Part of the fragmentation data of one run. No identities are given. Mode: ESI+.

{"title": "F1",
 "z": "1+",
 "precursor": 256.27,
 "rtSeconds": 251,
 "mass_to_charge": [65.10,92.14,101.12,108.15,110.17,156.17,256.27],
 "int": [2,39,8,43,8,100,29]}

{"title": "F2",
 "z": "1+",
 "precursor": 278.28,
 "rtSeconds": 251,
 "mass_to_charge": [137.07,155.09,170.10,173.12,173.54,196.12,196.16,214.13,214.15,214.19,232.16,237.17,278.28,278.49],
 "int": [9,13,18,26,12,12,14,28,27,16,9,8,100,8]}

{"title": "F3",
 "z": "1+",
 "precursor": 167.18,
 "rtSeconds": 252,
 "mass_to_charge": [57.02,57.09,85.04,103.07,107.19,121.10,126.11,139.13,144.14],
 "int": [11,3,100,29,2,13,6,2,6]}

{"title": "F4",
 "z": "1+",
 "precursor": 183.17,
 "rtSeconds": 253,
 "mass_to_charge": [57.00,59.99,73.01,91.04,114.08,119.09,123.20,132.10,142.10,142.12,155.14,160.13,173.54,183.37],
 "int": [16,9,22,11,100,29,12,57,9,9,12,18,7,7]}

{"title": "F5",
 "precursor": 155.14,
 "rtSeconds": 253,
 "mass_to_charge": [55.11,67.12,73.01,73.15,83.17,91.04,95.14,109.07,109.21,114.08,114.20,132.10,155.22,155.31],
 "int": [13,8,64,56,7,73,7,10,7,89,31,17,6,100]}

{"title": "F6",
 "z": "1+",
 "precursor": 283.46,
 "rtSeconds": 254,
 "mass_to_charge": [57.13,67.12,81.15,89.15,95.18,109.21,133.22,173.54,177.29,191.26,209.36,283.46,283.51,283.54],
 "int": [8,5,8,100,8,7,50,8,8,5,5,13,6,13]}

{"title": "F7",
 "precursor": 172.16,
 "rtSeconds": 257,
 "mass_to_charge": [67.12,72.00,73.01,75.10,90.03,93.13,108.06,109.21,126.09,131.10,131.18,149.12,172.16,172.32],
 "int": [5,18,6,6,15,6,30,7,38,27,10,100,13,4]}

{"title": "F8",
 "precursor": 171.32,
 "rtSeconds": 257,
 "mass_to_charge": [55.11,72.12,79.08,83.17,89.04,89.16,90.03,97.10,108.06,120.14,130.14,131.10,149.12,171.32],
 "int": [24,64,10,18,8,45,7,15,15,6,6,19,13,100]}

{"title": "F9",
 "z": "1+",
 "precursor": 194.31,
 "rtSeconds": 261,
 "mass_to_charge": [58.12,71.01,71.03,107.11,107.16,110.07,112.08,112.10,130.11,130.15,135.18,148.17,173.54,194.31],
 "int": [20,5,4,5,14,4,14,6,5,15,87,6,6,100]}

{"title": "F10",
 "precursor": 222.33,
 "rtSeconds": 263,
 "mass_to_charge": [58.12,59.13,91.14,112.08,113.08,118.16,119.17,135.18,140.10,163.20,163.24,178.30,222.33,222.37],
 "int": [42,10,31,25,6,8,44,34,13,19,7,36,100,10]}

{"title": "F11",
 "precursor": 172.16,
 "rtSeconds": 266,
 "mass_to_charge": [67.12,72.00,72.12,73.01,75.10,90.03,93.13,108.06,109.21,126.09,131.10,131.18,149.12,172.32],
 "int": [9,29,7,7,8,28,13,53,8,33,100,16,57,6]}

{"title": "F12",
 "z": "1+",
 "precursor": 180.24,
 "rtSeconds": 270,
 "mass_to_charge": [57.02,95.14,98.09,105.14,105.15,116.12,120.20,173.54],
 "int": [26,10,4,100,4,2,4,3]}

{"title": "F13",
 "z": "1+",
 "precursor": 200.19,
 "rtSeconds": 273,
 "mass_to_charge": [55.99,73.01,90.03,91.04,97.06,108.06,115.09,118.08,126.09,129.08,136.08,138.12,154.11,159.12],
 "int": [45,9,4,10,28,8,100,7,4,5,36,5,7,35]}

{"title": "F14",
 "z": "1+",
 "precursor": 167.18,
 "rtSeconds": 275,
 "mass_to_charge": [57.02,57.09,85.04,103.07,107.19,121.10,126.11,139.13,144.14,149.24,167.27],
 "int": [9,4,100,23,4,13,7,2,6,4,2]}

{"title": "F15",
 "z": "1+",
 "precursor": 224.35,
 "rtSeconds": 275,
 "mass_to_charge": [57.00,58.12,60.14,79.13,91.14,93.16,98.07,114.08,121.18,132.11,142.10,160.13,165.22,224.35],
 "int": [8,14,9,17,11,67,8,74,26,11,36,16,42,100]}

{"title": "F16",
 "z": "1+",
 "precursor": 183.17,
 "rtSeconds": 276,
 "mass_to_charge": [57.00,73.01,91.04,101.06,114.08,119.09,123.20,132.10,137.23,142.10,142.12,160.13,173.54,183.37],
 "int": [20,10,12,6,100,24,16,19,7,20,7,7,7,7]}

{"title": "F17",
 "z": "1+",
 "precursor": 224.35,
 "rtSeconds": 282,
 "mass_to_charge": [58.12,60.14,79.13,91.14,93.16,98.07,114.08,119.17,121.18,132.11,142.10,160.13,165.22,224.35],
 "int": [11,9,16,10,57,6,68,6,24,10,38,17,37,100]}

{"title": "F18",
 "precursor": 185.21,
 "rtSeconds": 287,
 "mass_to_charge": [57.02,84.13,85.04,93.16,103.07,107.19,117.09,118.10,121.10,126.11,144.14,149.24,167.27,173.54],
 "int": [4,3,100,3,21,2,3,4,6,10,13,3,3,3]}

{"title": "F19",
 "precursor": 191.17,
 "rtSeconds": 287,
 "mass_to_charge": [58.57,74.71,95.14,106.07,118.15,142.42,149.17,150.10,150.18,164.93,168.13,168.14,173.54,173.55],
 "int": [6,5,5,100,7,5,6,20,14,6,24,6,10,10]}

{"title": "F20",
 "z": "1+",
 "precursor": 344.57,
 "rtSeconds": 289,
 "mass_to_charge": [87.13,89.15,133.22,153.43,173.54,177.29,203.22,227.12,235.67,280.27,281.15,290.49,327.53,328.53],
 "int": [6,100,82,6,9,19,6,24,6,6,12,6,62,8]}

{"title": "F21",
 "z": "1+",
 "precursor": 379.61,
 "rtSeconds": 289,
 "mass_to_charge": [66.41,67.20,71.16,76.82,102.39,173.54,201.50,221.76,232.31,233.31,250.33,251.34,339.23,367.52],
 "int": [4,4,10,4,4,19,4,5,75,13,100,15,6,5]}

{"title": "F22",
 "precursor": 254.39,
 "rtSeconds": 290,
 "mass_to_charge": [74.85,85.04,103.07,109.02,126.11,128.10,135.21,144.14,146.85,165.22,173.54,187.63,198.28,254.39],
 "int": [6,54,11,6,25,7,6,20,6,6,16,6,100,56]}

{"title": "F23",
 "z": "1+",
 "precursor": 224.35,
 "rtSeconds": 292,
 "mass_to_charge": [58.12,60.14,79.13,91.14,93.16,114.08,121.18,132.11,142.10,155.14,160.13,165.22,183.17,224.35],
 "int": [16,9,19,10,63,53,22,29,19,7,29,41,6,100]}

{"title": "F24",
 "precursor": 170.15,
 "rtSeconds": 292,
 "mass_to_charge": [53.64,55.11,55.54,55.99,79.25,83.13,115.09,129.08,138.12,147.11,147.13,170.26,170.29,170.32],
 "int": [5,8,5,31,6,7,100,37,19,30,6,17,8,8]}

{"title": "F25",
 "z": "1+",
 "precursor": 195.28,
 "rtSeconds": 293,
 "mass_to_charge": [72.02,73.01,89.15,110.07,110.18,113.08,114.08,132.10,133.22,136.18,138.20,173.54,195.28,195.31],
 "int": [8,11,67,21,13,10,33,8,17,13,66,8,100,15]}

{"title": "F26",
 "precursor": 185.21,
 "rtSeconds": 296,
 "mass_to_charge": [54.71,84.13,85.04,97.16,103.07,117.09,118.10,121.10,126.11,139.21,144.14,149.24,162.17,173.54],
 "int": [2,4,100,3,22,5,6,8,13,3,13,3,2,4]}

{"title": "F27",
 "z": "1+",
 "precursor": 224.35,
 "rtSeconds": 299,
 "mass_to_charge": [58.12,60.14,79.13,91.14,93.16,114.08,121.18,132.11,142.10,155.14,160.13,165.22,183.17,224.35],
 "int": [12,8,19,9,62,52,24,30,20,9,30,41,8,100]}

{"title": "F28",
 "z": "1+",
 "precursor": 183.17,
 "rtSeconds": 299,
 "mass_to_charge": [57.00,59.99,73.01,91.04,95.18,101.06,114.08,119.09,119.20,123.20,132.11,142.10,142.12,183.37],
 "int": [19,10,12,10,9,9,100,26,7,15,15,13,9,9]}

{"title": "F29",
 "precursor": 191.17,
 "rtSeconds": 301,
 "mass_to_charge": [51.13,53.96,97.16,106.07,115.61,128.20,150.10,150.18,166.05,168.13,173.54,191.17,191.26,191.30],
 "int": [6,6,6,100,6,6,21,15,6,12,36,6,6,10]}

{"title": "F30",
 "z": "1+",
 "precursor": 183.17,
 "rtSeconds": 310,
 "mass_to_charge": [57.00,59.99,73.01,91.04,114.08,119.09,123.20,132.10,142.10,142.12,155.14,160.13,173.54,183.37],
 "int": [17,11,23,9,100,46,30,64,15,21,20,18,9,12]}

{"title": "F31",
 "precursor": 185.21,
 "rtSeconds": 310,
 "mass_to_charge": [57.02,85.04,103.07,107.19,117.09,118.10,121.09,121.10,124.84,126.11,144.14,149.24,162.17,173.54],
 "int": [7,100,23,4,3,7,3,7,2,14,14,4,4,3]}

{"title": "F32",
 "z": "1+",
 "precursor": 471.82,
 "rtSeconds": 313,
 "mass_to_charge": [72.55,114.20,173.54,173.55,175.37,209.37,227.40,228.39,245.43,340.60,341.58,358.63,453.79,471.82],
 "int": [3,8,6,6,3,4,3,4,7,3,5,12,8,100]}

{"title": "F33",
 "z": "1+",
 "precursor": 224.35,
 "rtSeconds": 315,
 "mass_to_charge": [58.12,60.14,79.13,91.14,93.16,114.08,119.17,121.18,132.11,142.10,155.14,160.13,165.22,224.35],
 "int": [15,9,19,11,61,53,6,25,25,21,9,31,43,100]}

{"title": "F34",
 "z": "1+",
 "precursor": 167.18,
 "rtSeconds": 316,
 "mass_to_charge": [57.02,57.09,85.04,103.07,107.19,121.10,126.11,139.13,144.14],
 "int": [8,2,100,21,3,12,9,2,7]}

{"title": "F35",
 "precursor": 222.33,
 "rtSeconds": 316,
 "mass_to_charge": [58.12,59.13,91.14,112.08,118.16,119.17,135.18,140.10,163.20,163.24,173.55,178.30,222.33,222.37],
 "int": [45,6,24,20,6,41,30,10,21,6,6,37,100,8]}

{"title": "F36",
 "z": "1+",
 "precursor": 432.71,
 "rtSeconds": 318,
 "mass_to_charge": [87.13,89.15,90.15,131.20,133.22,173.54,177.29,221.36,283.46,327.53,371.60,415.67,416.67,432.71],
 "int": [5,100,4,3,79,11,27,5,3,3,4,78,12,9]}

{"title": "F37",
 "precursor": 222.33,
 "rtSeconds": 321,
 "mass_to_charge": [58.12,59.13,91.14,112.08,118.16,119.17,130.11,135.18,158.13,163.20,163.24,173.55,178.30,222.33],
 "int": [50,8,30,21,12,49,8,35,10,23,8,11,39,100]}

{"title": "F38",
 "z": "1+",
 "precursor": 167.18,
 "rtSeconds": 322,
 "mass_to_charge": [57.02,85.04,103.07,107.19,109.17,121.10,126.11,144.14,149.24],
 "int": [9,100,21,3,3,10,11,9,3]}

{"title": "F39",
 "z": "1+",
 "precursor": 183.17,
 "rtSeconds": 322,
 "mass_to_charge": [57.00,73.01,91.04,95.18,101.06,114.08,119.09,123.20,132.10,142.10,142.12,160.13,173.54,183.37],
 "int": [19,12,9,8,9,100,28,18,16,16,10,7,6,8]}

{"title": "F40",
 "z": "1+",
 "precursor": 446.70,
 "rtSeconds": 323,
 "mass_to_charge": [87.13,89.15,103.14,131.20,133.22,147.21,173.54,173.55,177.29,191.28,411.63,429.66,430.66,446.70],
 "int": [22,62,100,9,45,15,15,26,14,7,9,66,14,12]}

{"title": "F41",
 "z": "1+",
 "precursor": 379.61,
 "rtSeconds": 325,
 "mass_to_charge": [71.16,81.33,110.91,118.96,144.10,149.16,169.32,173.54,173.55,232.31,233.31,238.69,250.33,251.34],
 "int": [9,6,6,6,6,6,6,16,20,72,9,7,100,12]}

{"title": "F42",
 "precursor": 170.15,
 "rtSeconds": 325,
 "mass_to_charge": [50.42,55.11,55.99,97.06,115.09,126.19,129.08,129.10,147.11,152.23,170.23,170.26,170.29,170.32],
 "int": [6,15,43,33,100,6,48,8,12,6,9,26,9,9]}

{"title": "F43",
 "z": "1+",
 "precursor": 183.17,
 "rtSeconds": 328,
 "mass_to_charge": [57.00,59.99,73.01,95.18,114.08,119.09,123.20,132.10,142.10,142.12,155.14,160.13,173.54,183.37],
 "int": [23,13,22,12,100,60,25,50,18,22,17,15,17,10]}

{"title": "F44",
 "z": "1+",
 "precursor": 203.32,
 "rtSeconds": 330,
 "mass_to_charge": [55.11,71.13,76.10,76.63,83.17,83.77,85.04,91.69,99.72,118.82,121.16,173.54,191.70,203.32],
 "int": [17,12,19,4,19,4,11,4,5,4,100,15,4,94]}

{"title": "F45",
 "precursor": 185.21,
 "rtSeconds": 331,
 "mass_to_charge": [85.04,103.07,117.09,118.10,121.08,121.10,126.11,138.69,144.14,149.24,162.17,167.27,173.54,185.21],
 "int": [100,22,4,10,4,7,14,3,13,3,6,4,8,3]}

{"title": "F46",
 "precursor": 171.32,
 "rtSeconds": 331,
 "mass_to_charge": [55.11,72.12,83.17,89.04,89.16,90.03,97.10,101.73,130.14,130.21,131.10,146.85,149.12,171.32],
 "int": [31,73,29,8,69,9,10,7,9,6,16,7,12,100]}

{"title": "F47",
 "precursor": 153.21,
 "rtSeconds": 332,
 "mass_to_charge": [65.10,72.55,93.13,93.16,95.14,100.61,110.15,111.15,111.15,120.80,125.18,130.01,134.19,153.21],
 "int": [58,3,5,4,3,4,9,3,100,3,33,3,3,24]}

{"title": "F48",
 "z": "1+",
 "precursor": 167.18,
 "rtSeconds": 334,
 "mass_to_charge": [57.02,85.04,103.07,107.19,121.10,126.11,144.14,149.24,167.18,167.24],
 "int": [9,100,23,3,11,11,8,3,3,2]}

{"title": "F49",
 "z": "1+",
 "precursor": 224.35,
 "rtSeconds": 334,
 "mass_to_charge": [57.00,58.12,60.14,79.13,91.14,93.16,98.07,114.08,121.18,132.10,142.10,160.13,165.22,224.35],
 "int": [5,15,8,17,10,60,7,58,24,9,32,12,37,100]}

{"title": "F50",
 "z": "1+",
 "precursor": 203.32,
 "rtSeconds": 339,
 "mass_to_charge": [55.11,71.13,76.10,83.17,85.04,121.16,173.54,203.32],
 "int": [16,14,16,17,2,100,7,98]}

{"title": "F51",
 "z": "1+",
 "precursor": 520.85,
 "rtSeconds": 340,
 "mass_to_charge": [87.13,89.15,90.15,133.22,134.22,173.54,173.55,177.29,178.29,221.36,239.39,503.81,504.81,520.85],
 "int": [7,100,3,91,8,15,5,27,4,4,4,67,31,17]}

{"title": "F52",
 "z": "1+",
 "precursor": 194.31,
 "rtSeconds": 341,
 "mass_to_charge": [58.12,71.03,89.04,102.12,107.16,110.07,111.15,112.08,112.10,125.18,130.15,135.18,173.54,194.31],
 "int": [20,5,5,8,15,7,7,13,7,6,22,100,7,99]}

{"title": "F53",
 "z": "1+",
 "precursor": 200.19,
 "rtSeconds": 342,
 "mass_to_charge": [55.99,73.01,91.04,97.06,108.06,115.09,118.08,126.09,129.08,136.08,138.12,154.11,159.12,200.34],
 "int": [52,7,10,26,9,100,6,5,4,33,9,8,32,5]}

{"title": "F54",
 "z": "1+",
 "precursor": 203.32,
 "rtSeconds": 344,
 "mass_to_charge": [55.11,71.13,76.10,83.17,121.16,158.22,173.54,203.32],
 "int": [14,13,17,20,100,2,2,90]}

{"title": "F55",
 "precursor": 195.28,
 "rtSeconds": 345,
 "mass_to_charge": [72.01,72.02,73.01,89.15,106.14,110.07,113.08,114.08,133.22,136.18,138.20,173.55,195.28,195.31],
 "int": [13,16,15,100,28,38,15,56,32,26,49,14,85,38]}

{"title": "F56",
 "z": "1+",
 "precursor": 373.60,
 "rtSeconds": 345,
 "mass_to_charge": [63.27,96.18,111.12,113.25,114.20,120.11,128.74,132.23,173.54,228.39,229.39,355.58,371.14,373.60],
 "int": [4,6,4,5,67,4,5,5,24,100,15,22,5,26]}

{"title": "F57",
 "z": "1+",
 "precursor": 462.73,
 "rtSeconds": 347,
 "mass_to_charge": [77.08,95.11,118.15,121.15,145.21,147.19,165.22,173.54,189.28,191.26,235.33,367.54,409.63,410.63],
 "int": [10,28,8,8,25,100,7,17,11,24,6,5,40,8]}

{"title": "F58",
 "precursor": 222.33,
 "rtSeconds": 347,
 "mass_to_charge": [58.12,59.13,91.14,107.16,112.08,118.16,119.17,135.18,140.10,163.20,173.54,178.30,222.33,222.37],
 "int": [45,7,32,5,17,12,39,32,5,23,6,37,100,5]}

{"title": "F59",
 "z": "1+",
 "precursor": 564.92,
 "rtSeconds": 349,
 "mass_to_charge": [87.13,89.15,90.15,133.22,134.22,173.54,175.27,177.29,221.36,283.46,309.50,547.87,548.88,564.92],
 "int": [9,100,4,83,5,24,4,28,4,5,5,51,22,23]}

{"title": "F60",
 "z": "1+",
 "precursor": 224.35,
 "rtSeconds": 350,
 "mass_to_charge": [58.12,60.14,79.13,91.14,93.16,114.08,121.18,132.11,142.10,155.14,160.13,165.22,183.17,224.35],
 "int": [14,8,17,12,60,47,23,22,14,9,24,38,9,100]}

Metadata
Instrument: Orbitrap ID-X
Method: Orbitrap ID-X, positive mode, MS2
Run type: pooled QC
Study: DOM Interlab-LCMS 2021 - lab13
Repository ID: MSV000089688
